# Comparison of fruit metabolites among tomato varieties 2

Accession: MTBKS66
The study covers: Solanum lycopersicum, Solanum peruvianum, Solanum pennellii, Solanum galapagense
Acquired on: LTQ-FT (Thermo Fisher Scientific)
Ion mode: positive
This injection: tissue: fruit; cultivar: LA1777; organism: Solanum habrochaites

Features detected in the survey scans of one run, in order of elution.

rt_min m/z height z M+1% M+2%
23.90 1019.475 4.8e4 1 62 -
23.90 838.422 4.8e4 - - -
23.90 411.197 4.6e4 - - -
23.90 428.224 4.1e4 - - -
23.90 1015.513 2.7e4 2 102 -
23.90 249.149 2.5e4 - - -
23.90 308.001 1.5e4 - - -
23.93 433.183 1.7e4 - - -
23.93 449.157 1.6e4 - - -
23.97 661.270 3.3e4 - - -
23.97 643.259 2.8e4 - - -
23.97 469.354 2.6e4 - - -
23.97 381.035 1.9e4 - - -
23.97 143.101 7.7e3 - - -
23.97 1118.686 5.5e3 - - -
24.03 143.118 1.1e4 - - -
24.07 198.185 1.4e4 - - -
24.10 142.097 6.4e4 - - -
24.10 811.401 1.3e4 - - -
24.14 266.233 3.2e4 - - -
24.14 811.437 5.7e3 - - -
24.17 236.184 5.0e4 - - -
24.17 239.212 1.5e4 - - -
24.17 143.118 1.1e4 - - -
24.17 376.027 9.5e3 - - -
24.24 487.166 5.4e4 - - -
24.24 198.185 1.5e4 - - -
24.24 539.618 1.2e4 - - -
24.24 545.943 9.5e3 - - -
24.31 379.038 5.7e4 - - -
24.31 429.175 3.1e4 - - -
24.38 266.233 3.8e4 - - -
24.38 411.201 2.4e4 - - -
24.42 493.300 1.7e4 - - -
24.45 1057.417 1.4e4 - - -
24.45 1120.728 1.1e4 - - -
24.45 607.264 7.9e3 - - -
24.49 499.217 5.2e4 - - -
24.49 466.171 2.5e4 - - -
24.49 810.900 2.4e4 - - -
24.52 577.264 3.2e4 - - -
24.52 527.212 2.9e4 - - -
24.52 391.284 1.2e4 - - -
24.55 469.354 2.5e4 - - -
24.59 379.038 6.3e4 - - -
24.59 309.997 1.0e4 - - -
24.62 271.188 1.1e4 - - -
24.66 430.170 4.7e4 - - -
24.66 143.118 9.8e3 - - -
24.66 236.114 6.8e3 - - -
24.66 378.023 6.3e3 - - -
24.66 377.036 5.7e3 - - -
24.69 1021.417 2.4e4 - - -
24.69 1016.985 1.0e4 - - -
24.69 267.236 7.7e3 - - -
24.72 487.166 5.9e4 - - -
24.72 236.184 5.0e4 - - -
24.72 198.185 1.2e4 - - -
24.72 610.212 1.1e4 - - -
24.76 491.249 9.4e3 - - -
24.79 309.998 1.6e4 - - -
24.79 380.036 9.9e3 - - -
24.83 430.244 5.6e4 - - -
24.83 577.264 4.2e4 - - -
24.83 395.206 2.7e4 - - -
24.83 251.164 2.5e4 - - -
24.83 274.180 1.0e4 - - -
24.83 541.615 8.2e3 - - -
24.83 413.222 7.8e3 - - -
24.86 143.118 1.1e4 - - -
24.90 266.233 3.4e4 - - -
24.90 509.252 1.8e4 - - -
24.90 1118.684 9.7e3 1 65 -
24.90 1120.729 9.2e3 - - -
24.90 235.168 3.5e3 - - -
24.93 481.207 5.2e4 - - -
24.93 224.186 3.3e4 - - -
24.93 249.206 2.9e4 - - -
24.93 207.159 1.5e4 - - -
24.93 324.207 9.5e3 - - -
24.93 1495.768 9.2e3 - - -
25.00 517.228 2.1e4 - - -
25.00 1102.731 5.4e3 - - -
25.03 245.115 1.2e4 - - -
25.05 252.217 3.8e4 - - -
25.05 238.201 1.4e4 - - -
25.05 229.141 1.3e4 - - -
25.05 379.043 5.5e3 - - -
25.08 679.165 2.5e4 - - -
25.11 541.274 1.1e4 - - -
25.11 271.188 6.4e3 - - -
25.17 593.258 3.8e4 - - -
25.17 541.281 2.0e4 - - -
25.17 239.212 1.3e4 - - -
25.17 812.419 1.2e4 - - -
25.21 810.874 1.0e4 - - -
25.21 377.045 6.5e3 - - -
25.24 142.098 5.9e4 - - -
25.24 417.212 2.8e4 - - -
25.24 195.088 8.4e3 - - -
25.24 236.114 6.5e3 - - -
25.31 376.042 3.0e4 - - -
25.34 233.153 1.6e4 - - -
25.34 198.185 1.5e4 - - -
25.34 359.746 1.1e4 - - -
25.34 1120.728 9.4e3 - - -
25.37 430.243 5.3e4 - - -
25.37 1021.489 2.3e4 - - -
25.37 395.206 2.1e4 - - -
25.37 1101.661 9.1e3 - - -
25.40 516.243 3.5e4 - - -
25.44 143.060 6.7e3 - - -
25.47 607.264 9.3e3 - - -
25.54 922.410 3.8e4 1 50 -
25.54 382.029 1.6e4 - - -
25.54 380.042 6.6e3 - - -
25.57 609.241 4.9e3 - - -
25.60 274.180 1.2e4 - - -
25.60 143.118 1.1e4 - - -
25.60 195.088 8.9e3 - - -
25.60 378.045 6.9e3 - - -
25.60 379.044 6.3e3 - - -
25.63 308.001 1.5e4 - - -
25.63 539.620 1.3e4 - - -
25.63 1102.662 7.0e3 - - -
25.67 266.232 3.7e4 - - -
25.67 381.035 2.2e4 - - -
25.70 469.353 2.6e4 - - -
25.70 540.604 1.2e4 - - -
25.74 198.185 1.6e4 - - -
25.74 271.188 6.3e3 - - -
25.77 810.875 9.9e3 - - -
25.80 236.184 5.3e4 - - -
25.80 236.114 7.4e3 - - -
25.83 382.029 1.3e4 - - -
25.83 380.042 4.9e3 - - -
25.87 481.206 4.5e4 - - -
25.87 516.243 2.6e4 - - -
25.87 541.264 2.3e4 - - -
25.87 207.159 1.8e4 - - -
25.90 249.206 3.1e4 - - -
25.90 376.030 2.0e4 - - -
25.90 546.278 7.5e3 - - -
25.93 428.228 1.6e4 - - -
25.93 812.419 9.0e3 - - -
25.97 430.243 3.5e4 - - -
25.97 162.091 2.8e4 - - -
25.97 233.153 1.8e4 - - -
25.97 610.302 5.8e3 - - -
26.00 239.212 2.0e4 - - -
26.00 359.749 1.1e4 - - -
26.00 199.029 9.9e3 - - -
26.00 359.740 9.8e3 - - -
26.03 541.281 2.1e4 - - -
26.03 545.943 9.6e3 - - -
26.06 266.232 3.4e4 - - -
26.06 249.206 3.0e4 - - -
26.06 381.035 2.2e4 - - -
26.09 236.184 5.3e4 - - -
26.13 266.236 4.5e3 - - -
26.16 540.939 1.2e4 - - -
26.19 922.411 5.1e4 1 50 -
26.19 627.258 2.4e4 - - -
26.19 469.353 2.3e4 1 45 -
26.21 691.165 1.7e4 - - -
26.21 610.211 1.1e4 - - -
26.21 294.264 8.8e3 - - -
26.27 467.227 1.7e4 - - -
26.30 541.615 8.9e3 - - -
26.33 810.948 4.6e3 - - -
26.36 376.042 3.5e4 - - -
26.40 812.418 1.1e4 - - -
26.40 811.436 4.5e3 - - -
26.43 379.039 5.7e4 - - -
26.43 545.943 8.0e3 - - -
26.47 612.207 6.7e3 - - -
26.50 382.029 1.4e4 - - -
26.50 541.257 5.0e3 - - -
26.54 308.000 1.4e4 - - -
26.54 267.236 7.6e3 - - -
26.57 516.244 3.3e4 - - -
26.57 481.206 3.1e4 - - -
26.57 195.088 1.0e4 - - -
26.57 610.303 4.8e3 - - -
26.61 344.149 1.5e4 - - -
26.61 1101.662 6.7e3 - - -
26.64 810.875 1.2e4 - - -
26.67 266.233 4.0e4 - - -
26.67 1103.701 1.2e4 - - -
26.67 811.436 6.3e3 - - -
26.71 142.098 5.7e4 - - -
26.71 224.186 1.9e4 - - -
26.71 541.613 1.0e4 - - -
26.71 469.347 6.0e3 - - -
26.74 1119.689 6.9e3 - - -
26.77 249.206 2.8e4 - - -
26.81 142.097 6.1e4 - - -
26.81 469.353 2.8e4 - - -
26.81 1120.726 1.3e4 - - -
26.81 391.284 9.1e3 - - -
